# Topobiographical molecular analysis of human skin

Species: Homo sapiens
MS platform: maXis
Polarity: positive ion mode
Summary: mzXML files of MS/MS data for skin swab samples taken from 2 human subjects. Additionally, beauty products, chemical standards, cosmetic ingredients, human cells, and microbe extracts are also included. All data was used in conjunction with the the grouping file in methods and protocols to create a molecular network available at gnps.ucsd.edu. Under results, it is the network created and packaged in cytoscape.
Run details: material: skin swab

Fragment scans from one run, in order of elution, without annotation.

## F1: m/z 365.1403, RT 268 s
107.045 100
265.108 100
190.086 96
303.172 96
332.232 91
337.256 91
171.037 83
273.146 83
329.210 83
355.091 83
363.179 74
321.225 61

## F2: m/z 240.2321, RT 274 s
240.231 100
163.071 10
105.032 6
200.136 4
164.081 3
95.085 3
174.980 3
225.103 3
112.077 3
203.140 3

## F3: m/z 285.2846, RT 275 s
285.286 100
240.231 45
149.130 19
176.095 15
141.961 13
248.247 12
234.104 12
161.057 11
117.087 10
167.149 10
283.281 10
218.051 10
263.185 10
150.137 9
179.027 9
240.009 9
103.075 9
241.235 8

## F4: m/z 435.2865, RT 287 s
435.284 100
433.263 12
139.047 10
370.282 10
416.276 9
173.132 8
371.285 7
91.051 7
95.060 7
227.095 7
233.157 7
236.903 7
343.065 7
177.001 7
403.116 7
127.113 6
203.047 6
221.115 6
417.159 6
279.151 6
399.222 5
121.040 5
417.276 5
433.216 4

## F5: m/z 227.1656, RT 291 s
225.114 100
212.229 62
143.006 54
182.110 52
155.111 50
125.097 48
194.104 48
130.121 46
145.930 44
153.123 44
115.971 42
180.072 40
163.943 38
207.138 38
139.109 37
167.031 37
181.951 37
187.957 37
209.153 27

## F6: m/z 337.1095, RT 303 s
337.105 100
335.214 21
105.031 9
218.119 9
319.237 8
323.131 8
169.018 7
223.127 7

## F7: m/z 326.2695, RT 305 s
266.245 100
285.277 56
249.222 26
308.258 23
250.229 22
102.054 17
161.134 17
248.236 16
286.272 16
268.260 13
267.249 12
284.256 12
245.121 12
251.226 10
231.208 10
228.117 9
245.184 9
249.263 9
254.241 9
95.085 9
189.109 9
221.154 9
107.086 9
263.185 9
282.268 9
119.087 8
122.102 8
137.128 8

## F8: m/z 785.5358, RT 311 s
371.325 100
268.262 98
372.328 20
269.264 16
211.205 5
437.196 4
373.328 4
415.215 3
109.099 3

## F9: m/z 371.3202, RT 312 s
268.262 100
371.322 14
269.263 13
354.291 4
213.109 3
270.266 3
317.204 3
355.207 3
135.043 3
329.159 3
352.190 3
163.107 3
279.227 3
339.219 3

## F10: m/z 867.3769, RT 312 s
453.163 100
454.166 35
455.157 23
437.189 13
202.138 12
439.206 12
764.195 12
344.192 11
451.264 11
744.358 11
864.414 10
138.938 10
453.239 10
92.054 9
123.044 9
339.206 9
703.657 9
141.098 9
191.129 9
245.984 9
658.256 9
175.107 8
210.142 8
234.113 8
243.031 8
332.801 8
457.188 8
469.082 8

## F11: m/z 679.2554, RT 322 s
365.135 100
337.101 47
366.137 26
338.109 17
365.254 13
149.057 10
137.074 8
417.268 8
677.388 8
159.097 8
523.687 8
343.156 7
515.232 7
484.305 7
178.998 7
327.142 7
623.342 7
656.044 7
245.065 6
265.127 6
383.072 6
503.690 6
537.411 6
662.394 6
677.429 6
227.124 6
364.185 6
367.142 6

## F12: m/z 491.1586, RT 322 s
334.095 100
475.104 28
149.058 23
105.032 19
371.078 15
335.096 14
267.052 8
197.015 6
249.041 5
476.111 5
160.991 4
372.085 3
389.089 3
345.063 3
336.093 3
150.062 3
285.056 3
327.051 3
477.107 2
373.084 2
363.078 2

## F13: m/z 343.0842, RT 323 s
343.081 100
149.059 90
163.074 69
105.033 68
267.014 25
283.026 24
265.014 22
150.065 18
220.994 15
238.999 15
341.083 12
285.025 11
287.014 11
232.988 11
269.007 11
281.027 10
164.077 9
106.036 9
325.198 8
150.985 8
271.007 7
214.982 7
215.132 6
218.980 6
325.231 6
117.069 6
240.237 6
259.236 6

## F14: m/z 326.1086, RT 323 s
326.105 100
285.272 34
105.031 30
149.059 26
267.263 22
209.148 15
324.141 9
103.080 9
290.250 9
309.196 9
280.261 8
135.112 8
268.265 8
291.227 8
250.999 8
299.151 8
123.080 7
207.058 7
249.260 7
286.277 7
307.254 7
311.213 5
303.293 5

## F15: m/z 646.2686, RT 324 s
337.104 100
149.059 45
315.122 19
150.061 6
105.033 6
332.146 4
316.128 2

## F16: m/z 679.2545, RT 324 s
365.135 100
337.102 59
366.135 20
338.110 17
363.671 13
301.101 10
149.052 10
252.159 9
378.185 9
383.236 9
304.252 9
551.818 8
677.343 8
555.336 8
336.975 8
365.697 8
281.024 7
367.241 7
525.710 7
161.997 7
269.992 7
342.074 7
354.167 7
368.199 7
470.380 7
213.054 7
364.174 7
526.343 7

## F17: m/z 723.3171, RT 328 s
337.103 100
338.105 20
409.201 12
339.255 9
336.205 7
337.234 7
345.209 6
347.212 5
410.201 5
411.229 5
645.319 5
679.062 5
161.112 4
129.071 4
707.259 4
340.711 4
247.002 4
506.268 4
613.247 4
146.096 4
225.163 4
623.397 4
119.085 4
263.198 4
337.188 4
364.208 4
105.068 3
137.093 3

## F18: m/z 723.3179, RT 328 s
337.103 100
338.108 29
409.193 18
339.255 9
645.311 8
197.113 8
285.181 7
345.205 7
339.107 7
153.092 5
179.038 5
131.087 5
246.006 5
329.059 5
523.315 5
123.082 5
351.132 5
410.212 5
216.013 5
242.155 4
448.107 4
654.315 4
689.339 4
224.096 4
279.087 4
279.114 4
341.079 4
465.100 4

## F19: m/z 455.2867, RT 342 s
455.283 100
266.112 54
267.104 12
310.173 8
277.062 8
105.066 7
435.316 7
363.716 7
113.094 6
234.138 6
258.146 6
265.150 6
315.179 6
453.119 6
186.133 6
199.102 6
261.109 6
346.157 6
121.072 6
225.139 6
279.184 6
331.226 6
109.069 6
268.111 6
294.200 6
301.180 6
413.375 6
437.337 6

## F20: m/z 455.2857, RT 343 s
455.283 100
266.110 21
423.296 8
299.197 8
178.135 8
436.313 8
92.060 7
367.174 7
141.114 6
160.991 6
231.151 6
321.062 6
389.226 6
392.217 6
423.833 6
149.067 6
198.038 6
227.119 6
261.141 6
267.210 6
284.283 6
297.209 6
310.169 6
267.113 5

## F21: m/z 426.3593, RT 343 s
426.357 100
307.264 52
308.268 14
114.111 11
263.105 9
183.134 7
215.178 7
258.060 7
95.087 7
165.130 7
367.121 7
388.270 7
390.266 7
407.286 7
391.245 6
341.207 6
368.154 6
389.230 6
398.689 6
423.265 5

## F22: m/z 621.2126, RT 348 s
337.103 100
338.107 37
339.107 19
337.196 17
619.369 15
163.076 11
295.213 11
95.048 11
235.067 10
335.225 10
295.176 9
491.675 9
606.457 9
151.081 9
207.135 9
308.096 9
340.058 9
603.410 9
129.066 8
188.099 8
261.102 8
308.159 8
339.172 8
395.270 8
407.281 8
479.735 8
125.057 8
546.850 8

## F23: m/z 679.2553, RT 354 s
337.103 100
365.134 75
338.108 28
366.142 18
339.278 9
339.106 8
131.088 7
269.157 7
337.172 7
123.042 7
422.189 7
105.068 6
336.188 6
637.334 6
184.074 6
188.115 6
203.052 6
233.074 6
245.187 6
280.155 6
370.814 6
385.279 6
389.661 6
419.754 6
509.750 6
677.327 6
677.400 6
313.230 6

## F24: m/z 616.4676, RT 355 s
616.461 100
599.436 41
229.213 14
600.437 14
177.111 11
134.090 7
245.134 7
309.187 7
459.286 7
179.091 6
460.271 6
227.127 5
365.134 5
379.302 5
492.297 5
598.357 5
115.071 5
205.146 5
482.247 5
185.187 4
273.243 4
286.964 4
123.075 4
125.095 4
147.124 4
279.121 4
371.224 4
397.244 4

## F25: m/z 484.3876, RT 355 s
467.357 100
484.385 62
133.084 47
468.359 26
327.201 21
273.244 18
221.135 16
177.112 15
379.304 13
141.161 11
141.113 11
185.186 11
163.072 9
423.323 9
230.219 8
229.216 7
406.243 6
127.116 6
145.100 6
107.085 6
161.112 6
199.122 6
247.224 6
286.803 6
427.119 6
141.086 6
188.113 6
274.246 6

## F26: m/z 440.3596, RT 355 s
423.330 100
283.173 33
424.334 32
133.086 18
177.110 15
440.362 13
407.249 12
229.215 11
379.302 10
185.185 8
221.140 8
273.243 8
178.106 7
284.176 7
192.126 6
199.125 6
227.100 6
315.143 6
178.982 6
281.144 6
280.261 6
410.244 5
141.163 5
253.025 5
266.044 5
151.091 5
239.145 5
240.154 5

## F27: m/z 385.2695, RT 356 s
385.266 100
196.093 61
138.088 23
197.098 17
367.117 7
139.088 7
260.155 7
131.071 6
130.049 6
133.093 6
143.077 6
144.110 6
119.083 5
191.091 5
253.073 5
355.208 5
365.256 5
211.068 5
307.168 5
214.104 5
338.306 5

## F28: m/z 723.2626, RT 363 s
381.109 100
382.114 30
383.105 13
365.137 6
227.124 5
212.077 5
254.146 5
255.155 5
379.151 5
463.741 5
119.087 4
498.199 4
143.079 4
171.107 4
673.303 4
707.458 4
141.088 4
163.080 4
418.061 4
548.288 4
561.363 4
685.418 4
126.069 4
177.121 4
217.083 4
233.175 4
338.038 4
427.109 4

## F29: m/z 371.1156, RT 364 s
163.074 100
371.112 81
105.033 74
164.079 23
295.053 15
369.321 14
368.316 13
368.144 12
369.118 11
131.012 9
237.016 9
165.030 9
281.974 9
314.995 9
309.088 8
351.679 8
215.989 8
310.092 8
314.044 8
337.015 8
359.021 8
311.098 8
343.094 8
363.757 8
106.036 7
165.081 7
228.980 7
277.035 7

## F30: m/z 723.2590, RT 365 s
381.109 100
382.112 36
383.113 13
365.133 6
135.084 5
721.454 5
105.037 5
219.109 5
384.119 5
385.052 4
227.127 4
344.151 4
124.083 4
442.297 4
141.088 4
207.121 4
230.133 4
125.095 4
142.075 4
243.177 4
161.130 3
317.895 3
379.230 3
396.207 3
415.155 3
583.822 3
165.083 3
256.089 3

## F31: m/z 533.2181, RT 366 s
362.126 100
105.031 33
363.128 16
163.072 11
197.011 10
364.125 8
531.359 7
178.995 7
160.988 5
303.119 5
503.139 5
301.122 5
333.197 5
508.951 5
209.068 4
99.055 4
277.207 4
362.019 4
420.059 4
164.077 4
355.204 4
319.052 4
341.280 4
349.234 4
358.219 4
511.259 4
107.078 4
159.991 4

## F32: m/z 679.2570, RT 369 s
365.132 100
337.102 48
366.137 25
338.107 13
319.202 9
645.414 8
577.187 7
163.107 7
170.105 7
205.122 7
133.109 7
337.209 7
661.428 7
107.085 6
105.031 6
226.011 6
592.341 6
677.358 6
300.356 6
336.212 6
640.423 6
171.112 6
227.103 6
582.357 6
146.110 5
320.200 5
132.086 5
286.092 5

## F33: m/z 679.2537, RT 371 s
365.135 100
337.103 68
366.137 53
265.124 11
608.211 11
168.109 10
643.007 10
233.138 9
261.102 9
590.214 9
676.293 9
167.066 8
175.133 8
203.106 8
207.132 8
285.145 8
135.082 8
367.147 8
501.355 8
338.106 7
677.370 6
238.169 6

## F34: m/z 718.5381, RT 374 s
718.531 100
701.503 21
309.196 13
365.122 8
547.325 8
177.108 8
702.504 7
183.096 7
203.138 7
657.497 7
699.971 6
373.218 6
458.282 6
187.100 6
201.994 6
330.188 6
399.176 6
265.168 5
291.196 5
297.177 5
315.023 5
441.148 5
196.079 5
263.179 5
535.221 5
616.013 5
133.084 5
155.185 5

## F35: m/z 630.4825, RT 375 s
630.475 100
613.455 41
614.442 29
243.230 15
628.398 12
287.274 12
309.191 11
133.084 11
287.249 9
563.363 9
337.103 8
459.271 8
464.358 8
221.136 7
283.134 7
355.197 7
603.250 7
116.962 7
161.120 7
453.324 7
599.413 7
297.082 7
338.117 7
284.189 6
371.246 6
385.185 6
611.383 6
627.479 6

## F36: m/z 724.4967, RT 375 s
721.496 100
722.537 85
445.137 82
107.089 74
382.186 71
299.237 68
365.126 68
562.292 68
171.112 65
183.053 65
250.159 65
287.160 65
483.047 65
115.050 62
224.841 62
227.120 62
255.104 62
256.924 62
448.179 62
629.882 62
203.140 59
227.201 59
284.266 59
462.099 59
161.052 56
209.062 56
366.129 56
419.290 56

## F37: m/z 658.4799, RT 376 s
658.471 100
227.199 84
641.446 39
642.442 20
265.163 16
309.183 14
228.204 9
133.089 8
403.307 8
229.210 8
656.485 8
213.060 8
154.082 7
365.131 7
213.170 6
459.299 6
320.093 6
461.248 6
117.087 6
191.102 6
266.167 6
377.296 6
398.672 6
453.322 6
655.912 6
143.081 6
210.119 6
221.136 6

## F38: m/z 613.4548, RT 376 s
227.199 100
337.103 61
597.420 22
228.201 21
133.083 18
338.102 15
221.134 11
613.458 11
177.113 8
287.257 8
437.204 7
165.160 6
585.355 5
595.942 5
116.084 5
199.125 5
309.190 5
598.415 5
237.120 4
272.234 4
315.108 4
200.203 4
223.151 4
313.156 4
317.105 4
335.171 4
120.914 4
164.081 4

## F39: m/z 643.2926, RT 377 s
365.135 100
227.200 76
366.138 29
133.085 14
228.203 12
177.111 9
367.143 8
641.445 7
607.405 6
641.402 5
131.088 5
369.166 5
560.346 4
125.099 4
229.206 4
292.102 4
359.283 4
265.163 4
309.189 4
215.145 4
225.157 4
605.375 4
156.095 4
420.340 4
625.425 4
149.130 3
158.088 3
245.146 3

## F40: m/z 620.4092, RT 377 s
620.404 100
419.222 18
229.211 8
420.225 6
382.186 6
409.652 6
616.468 6
328.752 5
183.103 5
287.962 5
343.149 5
617.343 5
192.912 5
288.927 5
388.163 5
393.209 5
340.847 4
499.371 4
135.121 4
157.082 4
227.200 4
244.024 4
249.141 4
340.117 4
533.345 4
617.281 4
617.460 4

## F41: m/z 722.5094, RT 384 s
722.502 100
705.472 18
379.152 14
719.466 14
707.479 11
165.096 10
229.790 10
161.090 9
188.148 9
119.048 9
395.191 9
524.279 8
365.119 8
439.245 8
585.259 8
696.728 8
102.073 8
687.398 8
163.107 7
323.256 7
429.248 7
579.344 7
719.994 7
720.427 7
186.078 7
287.159 7
441.415 7
465.151 7

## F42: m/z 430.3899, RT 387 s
430.387 100
311.294 48
312.295 17
358.246 5
312.801 5
149.062 4
346.968 4
390.089 4
167.139 4
179.004 4
387.193 4
177.946 4
225.083 4
244.108 4
96.998 3
111.117 3
126.026 3
371.185 3

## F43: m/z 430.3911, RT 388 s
430.389 100
311.291 37
312.294 8
291.186 2
109.096 2
209.036 2
353.161 2
293.205 2
111.999 2
254.146 2
385.134 2
409.193 2

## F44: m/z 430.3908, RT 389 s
430.387 100
311.292 35
312.295 8
146.093 3
177.112 3
235.204 3
133.088 3
343.057 3
210.121 3
329.181 2
183.121 2
221.062 2
252.109 2
154.932 2
190.959 2
198.853 2
271.206 2
365.131 2
143.107 2
209.059 2
377.250 2
393.990 2
411.337 2
428.298 2
120.103 2
149.057 2
159.117 2
191.108 2

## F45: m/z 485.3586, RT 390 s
485.354 100
476.840 75
477.344 53
479.824 25
133.085 22
407.333 20
479.320 20
392.747 20
424.169 16
177.112 15
482.404 15
468.330 12
105.033 12
477.841 12
483.420 11
401.166 11
135.114 10
131.069 9
384.238 9
102.066 8
158.133 8
362.223 8
146.093 8
213.218 8
386.293 8
445.182 8
483.342 8
454.222 8

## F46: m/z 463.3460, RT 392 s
454.827 100
455.331 69
457.306 66
463.341 55
457.810 32
373.209 22
370.737 20
461.833 13
188.107 11
177.110 11
371.234 11
133.086 10
446.317 10
199.121 10
461.295 10
455.840 10
243.148 9
113.130 9
222.136 7
89.058 7
424.815 7
144.077 7
317.707 7
461.778 7
363.241 6
178.115 6
276.145 6
276.169 6

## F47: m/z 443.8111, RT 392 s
435.292 100
443.807 48
433.313 38
435.793 34
432.815 27
340.208 27
348.718 25
441.822 25
433.821 21
441.323 20
254.143 15
221.138 15
351.203 14
257.247 14
188.107 11
102.069 11
283.221 11
336.252 11
155.092 10
320.691 10
436.796 10
199.120 10
316.209 10
177.112 9
210.118 9
232.124 9
261.109 9
287.142 9

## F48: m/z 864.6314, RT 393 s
864.624 100
847.594 16
117.089 8
313.166 6
443.288 5
213.219 5
365.275 5
382.220 5
539.303 5
643.234 5
848.596 5
633.684 5
338.103 4
676.386 4
243.127 4
297.177 4
314.215 4
415.244 4
822.680 4
846.579 4
121.065 4
223.151 4
301.267 4
302.264 4
424.987 4
469.741 4
657.374 4
736.282 4

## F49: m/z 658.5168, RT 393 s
641.478 100
637.388 18
178.108 18
643.489 17
299.898 16
372.223 16
279.193 16
383.119 16
527.712 16
133.086 15
174.100 15
251.144 15
435.318 15
514.122 15
253.158 14
257.156 14
309.193 14
498.732 14
536.329 14
635.347 14
221.148 14
257.127 14
265.166 14
279.163 14
337.110 14
347.149 14
656.916 14
143.081 13

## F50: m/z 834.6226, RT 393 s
834.612 100
817.591 20
113.058 11
819.558 11
446.282 10
336.059 9
529.321 9
289.167 9
494.235 8
514.911 8
595.292 8
655.388 8
111.117 8
137.095 8
466.391 8
486.285 8
133.083 8
151.015 8
417.211 8
555.326 8
564.070 8
832.529 8
830.511 7

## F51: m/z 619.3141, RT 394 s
619.309 100
499.354 10
617.286 9
221.136 8
239.081 7
617.416 7
188.107 7
151.033 7
427.154 6
210.113 6
232.131 6
567.376 6
169.098 6
243.113 6
107.009 6
107.087 6
265.237 6
481.710 6
588.539 6
266.096 5
276.152 5
283.111 5
290.298 5
411.269 5
524.812 5
600.468 5
177.111 5
254.140 5
